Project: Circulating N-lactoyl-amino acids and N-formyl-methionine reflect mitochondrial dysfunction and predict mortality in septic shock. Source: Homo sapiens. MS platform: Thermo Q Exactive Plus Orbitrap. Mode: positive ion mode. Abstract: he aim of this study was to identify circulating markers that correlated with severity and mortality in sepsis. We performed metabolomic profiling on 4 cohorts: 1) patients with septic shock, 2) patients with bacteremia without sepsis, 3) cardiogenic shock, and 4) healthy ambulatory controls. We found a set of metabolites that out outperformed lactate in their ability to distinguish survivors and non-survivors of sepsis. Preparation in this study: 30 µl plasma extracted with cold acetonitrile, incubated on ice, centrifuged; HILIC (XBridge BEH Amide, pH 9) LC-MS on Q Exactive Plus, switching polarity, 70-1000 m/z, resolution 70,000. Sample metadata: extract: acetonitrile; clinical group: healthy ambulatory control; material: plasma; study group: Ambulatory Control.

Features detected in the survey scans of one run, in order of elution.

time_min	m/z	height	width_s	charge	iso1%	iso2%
11.66	298.903	6.2e4	244	-	-	-
11.79	240.991	3.4e4	190	-	-	-
11.81	236.899	5.5e4	203	-	-	-
11.81	340.884	5.1e4	168	-	-	-
11.92	114.066	1.8e5	5	-	-	-
11.92	87.046	3.4e4	13	-	-	-
12.18	128.954	4.5e5	75	-	-	-
12.18	87.046	3.2e4	22	-	-	-
12.29	175.119	4.4e5	78	-	-	-
12.29	116.071	3.3e5	127	-	-	-
12.29	188.176	2.7e4	57	-	-	-
12.31	114.066	1.8e5	36	-	-	-
12.47	276.921	5.7e4	200	-	-	-
12.47	87.046	3.3e4	112	-	-	-
12.49	215.016	2.6e5	180	1	8	-
12.78	122.081	9.4e5	15	-	-	-
12.78	156.077	3.7e5	96	-	-	-
13.13	114.066	1.7e5	45	-	-	-
13.15	119.086	1.8e5	161	-	-	-
13.15	108.044	5.8e4	141	-	-	-
13.15	288.196	4.7e4	132	-	-	-
13.17	126.055	1.1e5	205	-	-	-
13.17	209.073	4.5e4	100	-	-	-
13.19	132.075	4.8e4	159	-	-	-
13.28	169.047	4.0e4	78	-	-	-
13.30	198.944	2.0e5	124	-	-	-
13.30	135.081	2.0e5	166	-	-	-
13.30	203.053	6.9e4	104	-	-	-
13.35	127.039	2.8e4	95	-	-	-
13.41	144.066	7.1e4	434	-	-	-
13.41	210.061	5.2e4	83	-	-	-
13.41	186.107	4.3e4	162	-	-	-
13.41	145.050	3.6e4	94	-	-	-
13.44	118.050	5.3e4	116	-	-	-
13.48	230.990	3.8e4	46	-	-	-
13.66	84.045	3.7e5	195	1	6	-
13.66	214.090	2.6e5	111	-	-	-
13.66	176.962	1.8e5	125	-	-	-
13.66	347.017	1.2e5	115	-	-	-
13.66	180.087	9.6e4	186	-	-	-
13.66	168.998	8.6e4	62	-	-	-
13.68	106.068	6.5e4	174	-	-	-
13.68	190.107	4.1e4	268	-	-	-
13.68	154.061	3.9e4	171	-	-	-
13.68	254.939	3.5e4	195	-	-	-
13.72	188.092	4.8e4	415	-	-	-
13.72	122.060	4.3e4	111	-	-	-
13.74	114.066	1.7e5	46	-	-	-
13.74	124.039	6.7e4	222	-	-	-
13.74	279.030	3.4e4	114	-	-	-
13.77	88.058	1.1e5	104	-	-	-
13.77	332.953	2.7e4	95	-	-	-
13.85	572.236	2.9e4	118	-	-	-
13.88	137.133	4.3e4	108	-	-	-
13.88	215.093	3.1e4	108	-	-	-
13.88	121.032	3.0e4	80	-	-	-
13.88	175.001	2.8e4	79	-	-	-
13.90	161.024	3.6e5	66	1	4	4
13.90	224.965	1.1e5	74	-	-	-
13.90	210.988	6.5e4	75	-	-	-
13.92	290.906	7.5e4	78	-	-	-
13.92	113.060	3.7e4	84	-	-	-
13.94	85.028	4.2e4	116	-	-	-
13.94	131.070	3.0e4	70	-	-	-
13.96	255.974	2.9e4	84	-	-	-
13.99	129.055	3.0e4	80	-	-	-
14.01	274.932	1.2e5	73	-	-	-
14.01	286.968	4.6e4	84	-	-	-
14.01	256.973	4.2e4	73	-	-	-
14.01	220.991	3.7e4	59	-	-	-
14.07	208.991	1.0e6	75	1	2	-
14.07	254.975	3.4e5	75	-	-	-
14.07	209.990	1.0e5	71	-	-	-
14.07	174.973	9.2e4	71	-	-	-
14.07	100.039	8.8e4	376	-	-	-
14.07	96.995	5.5e4	67	-	-	-
14.07	165.055	4.0e4	8	-	-	-
14.07	81.070	3.7e4	111	-	-	-
14.07	216.036	3.6e4	58	-	-	-
14.12	317.172	8.0e4	9	-	-	-
14.12	340.248	6.0e4	7	-	-	-
14.12	100.051	4.7e4	152	-	-	-
14.12	333.146	4.7e4	8	-	-	-
14.12	296.046	2.9e4	17	-	-	-
14.14	318.939	1.8e5	42	1	18	10
14.14	313.983	1.5e5	55	1	16	-
14.14	295.191	1.4e5	7	-	-	-
14.14	199.009	1.4e5	62	-	-	-
14.14	382.200	1.1e5	58	1	16	-
14.14	240.998	9.9e4	78	-	-	-
14.14	501.199	5.6e4	118	1	25	-
14.14	316.979	5.5e4	104	-	-	-
14.14	317.943	4.7e4	26	-	-	-
14.14	262.077	4.1e4	63	-	-	-
14.14	312.987	4.1e4	26	-	-	-
14.14	312.147	3.8e4	66	-	-	-
14.16	231.066	4.0e5	16	1	6	-
14.16	189.058	2.8e5	25	1	8	-
14.16	191.074	2.6e5	25	1	9	-
14.16	240.000	1.3e5	72	1	19	-
14.16	259.061	1.1e5	54	-	-	-
14.16	167.037	7.8e4	25	-	-	-
14.16	409.200	7.5e4	16	1	25	-
14.16	245.024	7.4e4	26	-	-	-
14.16	247.040	6.5e4	40	-	-	-
14.16	152.071	5.9e4	495	-	-	-
14.16	143.070	3.6e4	87	-	-	-
14.16	528.199	3.5e4	74	-	-	-
14.16	99.044	3.4e4	109	-	-	-
14.16	221.090	3.3e4	57	-	-	-
14.16	121.072	3.1e4	113	-	-	-
14.16	222.113	3.0e4	22	-	-	-
14.16	446.136	2.9e4	103	-	-	-
14.18	229.051	5.1e5	14	1	6	4
14.18	194.118	4.5e5	12	1	11	-
14.18	165.022	1.3e5	17	-	-	-
14.18	134.118	9.5e4	22	-	-	-
14.18	338.163	7.4e4	53	-	-	-
14.18	288.004	7.3e4	51	-	-	-
14.18	271.227	5.6e4	4	-	-	-
14.18	311.163	4.7e4	34	-	-	-
14.18	101.060	4.3e4	127	-	-	-
14.18	368.002	4.1e4	96	-	-	-
14.18	219.069	3.6e4	16	-	-	-
14.18	154.061	3.6e4	47	-	-	-
14.18	265.027	3.2e4	10	-	-	-
14.18	199.108	3.0e4	80	-	-	-
14.18	84.056	2.8e4	112	-	-	-
14.18	153.077	2.7e4	68	-	-	-
14.18	304.124	2.7e4	39	-	-	-
14.21	199.001	2.0e5	13	-	-	-
14.21	157.975	1.1e5	73	-	-	-
14.21	346.020	1.1e5	120	-	-	-
14.21	155.974	1.0e5	9	-	-	-
14.21	200.997	8.2e4	13	-	-	-
14.21	185.081	8.0e4	16	-	-	-
14.21	299.258	7.9e4	4	-	-	-
14.21	175.985	7.8e4	80	-	-	-
14.21	197.989	5.2e4	47	-	-	-
14.21	202.108	5.2e4	23	-	-	-
14.21	159.970	4.4e4	59	-	-	-
14.21	316.285	3.8e4	13	-	-	-
14.21	140.002	3.7e4	9	-	-	-
14.21	173.985	3.4e4	7	-	-	-
14.21	177.981	2.8e4	77	-	-	-
14.21	128.046	2.7e4	117	-	-	-
14.23	172.133	1.4e5	9	-	-	-
14.23	217.107	8.9e4	14	-	-	-
14.23	197.001	6.0e4	8	-	-	-
14.23	155.107	4.2e4	14	-	-	-
14.25	108.056	6.6e4	20	-	-	-
14.25	223.064	6.2e4	10	-	-	-
14.25	109.101	5.8e4	14	-	-	-
14.25	186.149	5.3e4	8	-	-	-
14.25	297.083	2.7e4	5	-	-	-
14.27	339.264	2.3e5	5	1	22	-
14.27	316.189	1.7e5	6	-	-	-
14.27	329.005	1.4e5	6	-	-	-
14.27	200.165	9.8e4	6	-	-	-
14.27	126.066	8.5e4	59	-	-	-
14.27	220.133	6.4e4	6	-	-	-
14.27	192.088	4.9e4	23	-	-	-
14.27	332.162	4.3e4	9	-	-	-
14.27	98.984	4.1e4	8	-	-	-
14.27	331.002	3.9e4	6	-	-	-
14.27	234.186	3.7e4	5	-	-	-
14.27	159.067	3.6e4	12	-	-	-
14.27	161.096	3.2e4	5	-	-	-
14.27	151.087	3.1e4	20	-	-	-
14.27	149.060	2.9e4	9	-	-	-
14.27	234.134	2.8e4	23	-	-	-
14.29	228.196	3.1e5	6	1	14	-
14.29	120.056	2.4e5	17	1	9	-
14.29	327.008	1.4e5	6	-	-	-
14.29	214.180	1.2e5	6	-	-	-
14.29	174.078	9.9e4	12	-	-	-
14.29	399.251	7.1e4	6	-	-	-
14.29	149.082	6.9e4	16	-	-	-
14.29	173.082	6.3e4	10	-	-	-
14.29	143.118	6.1e4	14	-	-	-
14.29	294.207	6.1e4	6	-	-	-
14.29	163.076	5.6e4	6	-	-	-
14.29	135.067	5.5e4	16	-	-	-
14.29	199.169	4.5e4	9	-	-	-
14.29	95.086	4.3e4	46	-	-	-
14.29	136.087	4.2e4	17	-	-	-
14.29	163.098	4.1e4	13	-	-	-
14.29	227.176	4.0e4	13	-	-	-
14.29	177.055	3.7e4	6	-	-	-
14.29	239.128	3.7e4	8	-	-	-
14.29	161.081	3.5e4	80	-	-	-
14.29	139.050	3.5e4	190	-	-	-
14.29	227.201	3.0e4	6	-	-	-
14.29	177.077	3.0e4	20	-	-	-
14.29	124.051	2.7e4	64	-	-	-
14.31	279.159	2.3e5	9	1	21	-
14.31	134.071	1.4e5	16	-	-	-
14.31	415.212	1.2e5	9	1	26	-
14.31	288.254	1.0e5	10	-	-	-
14.31	432.238	1.0e5	8	1	27	-
14.31	128.107	9.2e4	54	-	-	-
14.31	473.265	5.3e4	8	-	-	-
14.31	158.154	5.0e4	8	-	-	-
14.31	179.118	4.9e4	9	-	-	-
14.31	460.269	4.2e4	6	-	-	-
14.31	107.070	3.7e4	12	-	-	-
14.31	146.071	3.4e4	14	-	-	-
14.31	304.248	3.3e4	8	-	-	-
14.31	111.067	3.1e4	26	-	-	-
14.31	269.248	2.9e4	8	-	-	-
14.31	211.169	2.8e4	8	-	-	-
14.34	149.024	5.0e5	10	1	8	-
14.34	313.144	5.0e5	12	1	22	-
14.34	91.054	2.0e5	12	-	-	-
14.34	205.086	1.3e5	10	-	-	-
14.34	262.238	1.1e5	9	-	-	-
14.34	258.243	6.7e4	8	-	-	-
14.34	358.201	5.9e4	8	-	-	-
14.34	148.087	4.1e4	18	-	-	-
14.34	255.232	3.1e4	14	-	-	-
14.34	394.353	3.1e4	5	-	-	-
14.34	286.274	2.9e4	6	-	-	-
14.34	350.327	2.7e4	5	-	-	-
14.36	290.269	8.4e5	9	1	16	-
14.36	318.300	8.8e4	8	-	-	-
14.36	353.266	6.9e4	8	-	-	-
14.36	336.326	3.0e4	5	-	-	-
14.36	242.248	2.9e4	6	-	-	-
14.36	270.279	2.8e4	6	-	-	-
14.36	272.259	2.8e4	6	-	-	-
14.38	256.264	1.4e5	8	1	17	-
14.38	282.279	1.0e5	8	-	-	-
14.38	554.176	2.9e4	5	-	-	-
14.40	381.298	5.1e4	8	-	-	-
14.40	309.986	3.6e4	38	-	-	-
14.40	125.082	2.8e4	23	-	-	-
14.42	281.049	3.1e5	55	1	4	-
14.42	125.107	1.7e5	8	-	-	-
14.42	263.038	1.2e5	52	-	-	-
14.42	142.123	1.1e5	18	-	-	-
14.42	297.022	7.2e4	61	-	-	-
14.42	375.098	7.0e4	68	-	-	-
14.42	353.027	4.5e4	27	-	-	-
14.42	217.083	4.5e4	17	-	-	-
14.42	198.185	4.2e4	13	-	-	-
14.42	431.165	3.0e4	105	-	-	-
14.44	278.903	5.5e4	57	-	-	-
14.44	279.012	3.2e4	75	-	-	-
14.47	258.279	9.2e4	9	-	-	-
14.47	172.170	6.9e4	6	-	-	-
14.47	156.138	4.8e4	19	-	-	-
14.47	170.154	2.9e4	13	-	-	-
14.47	184.170	2.7e4	13	-	-	-
14.49	122.097	6.6e5	8	1	10	-
14.49	263.056	1.7e5	118	-	-	-
14.49	302.940	4.3e4	57	-	-	-
14.49	338.342	3.2e4	8	-	-	-
14.51	242.973	4.2e4	55	-	-	-
14.53	274.274	1.7e5	6	1	17	-
14.53	337.049	5.8e4	35	-	-	-
14.53	360.128	4.5e4	64	-	-	-
14.53	235.061	2.8e4	144	-	-	-
14.55	246.243	2.6e5	5	1	15	-
14.55	361.020	4.1e4	43	-	-	-
14.55	318.060	3.5e4	53	-	-	-
14.60	218.212	5.3e4	9	-	-	-
14.60	303.087	3.9e4	68	-	-	-
14.62	139.123	1.3e5	8	-	-	-
14.62	339.038	1.2e5	47	-	-	-
14.62	277.072	4.9e4	55	-	-	-
14.62	218.937	4.0e4	308	-	-	-
14.64	430.162	1.4e5	103	-	-	-
14.64	315.068	1.1e5	38	1	18	-
14.64	261.077	9.9e4	68	-	-	-
14.64	330.098	8.3e4	73	-	-	-
14.64	457.161	5.7e4	64	-	-	-
14.64	216.099	4.8e4	12	-	-	-
14.64	287.092	3.6e4	62	-	-	-
14.64	291.087	3.6e4	51	-	-	-
14.64	154.061	3.0e4	31	-	-	-
14.68	304.300	1.6e5	9	1	24	-
14.68	346.311	9.4e4	8	1	26	-
14.68	332.331	5.1e4	13	-	-	-
14.70	315.080	4.8e5	32	-	-	-
14.70	348.326	1.3e5	6	1	26	-
14.70	219.175	5.5e4	6	-	-	-
14.70	233.201	3.5e4	8	-	-	-
14.70	282.048	3.0e4	56	-	-	-
14.70	219.186	2.7e4	13	-	-	-
14.72	230.248	4.7e5	6	1	15	-
14.72	235.093	1.4e5	34	1	10	-
14.72	293.098	1.4e5	31	-	-	-
14.72	396.916	1.1e5	47	1	22	-
14.72	223.045	7.7e4	60	-	-	-
14.72	214.032	6.3e4	39	-	-	-
14.72	242.284	5.4e4	5	-	-	-
14.72	228.269	3.7e4	5	-	-	-
14.72	395.920	2.8e4	48	-	-	-
14.75	270.279	4.5e4	8	-	-	-
14.77	186.222	2.8e4	5	-	-	-
14.79	202.217	1.4e5	6	-	-	-
14.79	272.295	4.4e4	6	-	-	-
14.81	118.086	7.9e5	13	-	-	-
14.81	359.125	3.0e5	68	-	-	-
14.81	224.095	1.3e5	55	-	-	-
14.81	174.185	4.3e4	9	-	-	-
14.81	329.031	4.3e4	51	-	-	-
14.81	205.170	3.8e4	13	-	-	-
14.81	355.012	2.8e4	45	-	-	-
14.83	305.045	3.1e4	81	-	-	-
14.83	758.570	3.0e4	26	1	45	-
14.92	191.154	1.7e5	16	1	11	-
14.94	165.139	7.8e4	10	-	-	-
15.03	88.076	1.0e6	43	-	-	-
15.03	137.107	3.2e5	13	1	8	-
15.03	120.081	2.4e5	13	1	9	-
15.03	177.139	2.1e5	10	1	13	-
15.03	185.165	4.4e4	8	-	-	-
15.03	630.549	3.5e4	14	-	-	-
15.14	118.123	3.5e5	36	-	-	-
15.14	136.112	4.8e4	9	-	-	-
15.16	156.991	2.7e4	43	-	-	-
